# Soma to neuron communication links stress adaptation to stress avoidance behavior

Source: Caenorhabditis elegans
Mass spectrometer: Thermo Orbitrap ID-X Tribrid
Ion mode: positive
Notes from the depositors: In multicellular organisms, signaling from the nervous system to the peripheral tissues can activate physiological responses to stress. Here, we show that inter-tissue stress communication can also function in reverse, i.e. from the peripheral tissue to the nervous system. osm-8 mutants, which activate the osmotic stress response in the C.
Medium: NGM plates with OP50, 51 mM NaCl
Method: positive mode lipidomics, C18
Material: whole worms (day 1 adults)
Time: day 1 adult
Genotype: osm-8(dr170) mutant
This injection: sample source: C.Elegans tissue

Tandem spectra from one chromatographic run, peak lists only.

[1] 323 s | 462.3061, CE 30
59.0603=54
88.1118=100
102.1271=59
240.0457=47
336.1699=46

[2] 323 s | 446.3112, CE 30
84.9944=24
87.9683=24
88.1121=100
202.0347=25

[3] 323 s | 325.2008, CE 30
52.1438=98
58.0911=84
58.4892=100
161.9617=91
169.0866=83
179.5406=86
180.5869=83
219.6365=82

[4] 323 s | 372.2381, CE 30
59.0604=26
88.1120=100
102.1282=34
129.0547=90

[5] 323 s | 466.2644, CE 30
119.0994=75
276.0708=83
295.1852=100

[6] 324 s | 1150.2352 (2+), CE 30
166.1587=14
184.1696=33
202.1074=14
216.1226=37
285.1814=12
298.2006=8
367.2585=6
385.2701=8
485.2879=6
499.3005=8
768.4660=6
999.6447=6
1150.2400=100
2002.2461=6

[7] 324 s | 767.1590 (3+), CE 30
184.0732=43
184.1695=20
202.1067=20
216.1229=42
285.1812=11
325.7243=11
476.3164=14
476.8190=8
485.2835=12
695.4557=10
695.7864=8
767.1605=100
868.5513=8
1001.1467=10

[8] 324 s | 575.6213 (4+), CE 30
202.1078=35
216.1218=51
284.6849=21
285.1829=21
334.7299=22
391.7471=13
473.6402=13
485.2839=24
506.6680=13
521.8452=23
550.5936=15
575.6219=100
668.0991=12
668.4241=13

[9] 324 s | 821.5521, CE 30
86.0966=4
184.0732=100
185.0766=10

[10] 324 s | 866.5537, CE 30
128.0024=4
157.8762=4
184.0732=100
683.4803=7
866.5515=8

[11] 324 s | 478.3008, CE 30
55.9353=3
88.1119=100
97.0646=4
175.1852=3

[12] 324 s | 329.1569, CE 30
102.9949=49
109.9787=47
140.0709=50
183.0642=76
255.1189=72
329.1559=100

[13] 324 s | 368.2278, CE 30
50.9640=85
96.0457=100
251.2396=98
303.0269=91
303.1232=91

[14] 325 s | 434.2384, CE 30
61.0122=33
88.1123=100
97.0643=36
149.0237=47
207.0400=33

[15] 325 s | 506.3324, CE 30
88.1118=100
99.0436=51
102.1274=45
316.9453=47
365.0667=48

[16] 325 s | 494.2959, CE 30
102.1275=100
115.0176=55
334.7302=57
336.9319=53
341.9480=55

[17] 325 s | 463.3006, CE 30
59.0603=100
74.0965=78
88.1119=84
104.9926=90
206.0115=47

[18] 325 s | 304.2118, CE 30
52.0215=100
87.0106=93
99.7142=89
220.3813=98

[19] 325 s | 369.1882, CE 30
172.8485=90
209.0796=100

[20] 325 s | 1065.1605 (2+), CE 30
166.1589=19
202.1072=24
216.1229=100
285.1816=16
298.2015=23
485.2873=13
499.3029=20
533.3322=10
581.3788=11
674.9234=9
1065.1714=56
1549.9534=9
1832.1339=11
1833.1190=14

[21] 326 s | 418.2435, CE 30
57.9930=30
78.9422=31
88.1119=100
118.9218=32

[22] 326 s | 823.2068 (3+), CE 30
184.0731=100
184.1697=27
185.0768=11
202.1075=16
285.1836=12
476.3167=16
517.3578=10
617.9083=18
723.1486=11
790.1821=9
823.2186=57
868.5451=12
1151.7275=12
1152.7316=9

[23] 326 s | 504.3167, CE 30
59.0604=38
88.1121=100
102.1274=47
123.0812=29

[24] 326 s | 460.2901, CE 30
59.0604=39
88.1121=92
102.1276=43
119.0858=100
123.1169=79
143.0941=76
151.1499=38
202.1079=83
298.1922=33
391.0807=34
398.3790=30

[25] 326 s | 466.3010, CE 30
101.0596=97
113.0594=100
187.9484=90
208.9599=81
233.1165=84

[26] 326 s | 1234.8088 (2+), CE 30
184.1695=37
202.1074=11
285.1819=11
385.2698=10
467.3488=5
901.5921=5
1083.7150=7
1084.2184=10
1084.7063=5
1184.7673=9
1185.2769=7
1234.8120=100
1435.9362=5
2285.5076=6

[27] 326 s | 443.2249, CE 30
88.1121=100
401.8062=58
411.6920=52

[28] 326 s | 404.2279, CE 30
59.0604=35
88.1120=100
102.1274=30
255.3282=31

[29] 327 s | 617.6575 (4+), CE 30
224.3238=25
284.6841=36
334.7277=42
506.6673=53
617.6586=100
715.7837=29
767.2618=27
770.8704=24
1180.1934=26

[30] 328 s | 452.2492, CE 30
66.0204=80
89.0595=85
90.0490=64
99.0439=100
239.1505=95

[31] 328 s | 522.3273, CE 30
62.3456=60
71.5111=53
88.1123=100
107.3171=61
206.4583=61
329.2646=59

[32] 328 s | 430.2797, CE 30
59.0601=34
74.0963=39
88.1121=100
273.7911=36
400.3999=30

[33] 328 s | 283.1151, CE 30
57.3652=73
58.2579=70
69.5658=74
89.4791=67
101.3404=100
247.1630=73
283.1153=97

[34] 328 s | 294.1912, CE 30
54.8694=85
71.8479=92
76.5889=82
80.7994=89
81.2048=79
176.3243=80
219.2635=100

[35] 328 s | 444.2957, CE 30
64.9819=35
81.9030=35
88.1121=100
103.9781=31
120.1202=33

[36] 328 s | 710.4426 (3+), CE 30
202.1073=37
216.1229=100
285.1826=21
298.2014=16
391.7437=23
485.2852=21
533.3328=31
533.8338=20
639.0682=23
639.4041=24
710.4441=69
916.5649=19
917.0615=21
982.5831=21

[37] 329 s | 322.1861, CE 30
63.1955=94
64.7575=94
78.4718=98
89.8531=100
147.0769=99

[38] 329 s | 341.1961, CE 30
58.0613=90
88.1114=97
97.0654=100
237.2860=97

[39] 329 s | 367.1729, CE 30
53.9634=49
109.1013=50
161.1705=52
237.0839=43
367.1697=100

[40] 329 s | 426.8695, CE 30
88.1121=48
93.9544=47
102.1279=52
123.0726=48
123.1168=100
202.1071=87

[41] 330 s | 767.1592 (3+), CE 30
166.1590=10
184.0731=43
184.1701=18
202.1073=16
216.1231=25
285.1834=16
298.2004=10
476.3194=14
485.2822=11
695.4550=10
695.7861=15
696.1199=10
767.1616=100
1151.7390=9

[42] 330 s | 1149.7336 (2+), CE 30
166.1593=25
184.1695=55
202.1075=19
216.1228=35
285.1822=28
298.2015=21
367.2595=15
385.2708=16
499.2994=17
568.3643=15
958.1028=18
999.6561=16
1149.7404=100
1151.2472=26

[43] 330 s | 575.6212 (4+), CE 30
202.1062=56
334.7268=45
452.8126=33
491.1225=32
575.6221=100
812.7930=35

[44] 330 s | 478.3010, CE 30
52.0017=2
88.1119=100
272.7553=2
461.2125=2

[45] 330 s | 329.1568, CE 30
52.5318=72
64.1598=73
245.2937=70
255.1198=100

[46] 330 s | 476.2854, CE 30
59.0604=57
88.1120=100
123.0808=53
152.1012=45
171.1055=52
409.4164=46
423.1164=45

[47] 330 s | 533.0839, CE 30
59.0601=60
84.0811=32
87.9504=27
88.1121=44
95.0494=30
123.0418=37
123.1174=100
143.0933=33
199.0710=33
202.1077=86
216.1234=85
284.1857=41
284.6841=52
285.1831=60

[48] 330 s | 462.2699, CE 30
59.0604=54
88.1120=100
99.0439=53
102.1278=92
235.2769=41
378.0862=39

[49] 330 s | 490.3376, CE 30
78.7614=22
83.2449=26
88.1120=100
99.0441=39
148.7964=22
360.5828=24

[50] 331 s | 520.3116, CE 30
59.0605=51
88.1121=100
103.0203=36
445.9306=39

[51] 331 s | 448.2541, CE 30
59.0603=17
80.0151=17
88.1120=100
123.0812=21

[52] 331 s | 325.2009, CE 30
58.8045=52
60.7411=54
75.7429=56
121.1009=52
123.0802=100
169.3700=60
275.4544=54

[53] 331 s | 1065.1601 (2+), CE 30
166.1590=54
202.1071=34
216.1227=87
284.1848=24
285.1808=51
298.2008=77
485.2848=25
499.3018=37
533.3306=25
581.3798=30
674.9279=27
958.6006=40
1065.1709=100
1833.0967=24

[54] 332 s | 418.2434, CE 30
56.0221=47
59.0604=58
88.1119=100
99.0442=50

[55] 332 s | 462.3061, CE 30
54.9629=33
59.0602=36
88.1120=100
97.0641=37
99.0442=51
99.0588=33
102.1277=58

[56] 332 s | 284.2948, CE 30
105.9859=19
212.1439=19
266.0387=23
284.2946=100

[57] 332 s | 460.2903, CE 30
88.1120=87
89.8819=32
99.0934=45
102.1274=76
119.0855=100
169.9643=34

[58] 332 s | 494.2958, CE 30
55.8811=62
97.0654=74
102.1275=100
138.1363=71
178.4455=68
217.6215=60

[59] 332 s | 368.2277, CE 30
60.0636=93
115.8974=100
161.5274=86
162.6736=90

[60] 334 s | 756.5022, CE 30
111.0439=4
119.0853=100
129.0549=5
133.0651=10
184.0732=33
365.7372=3
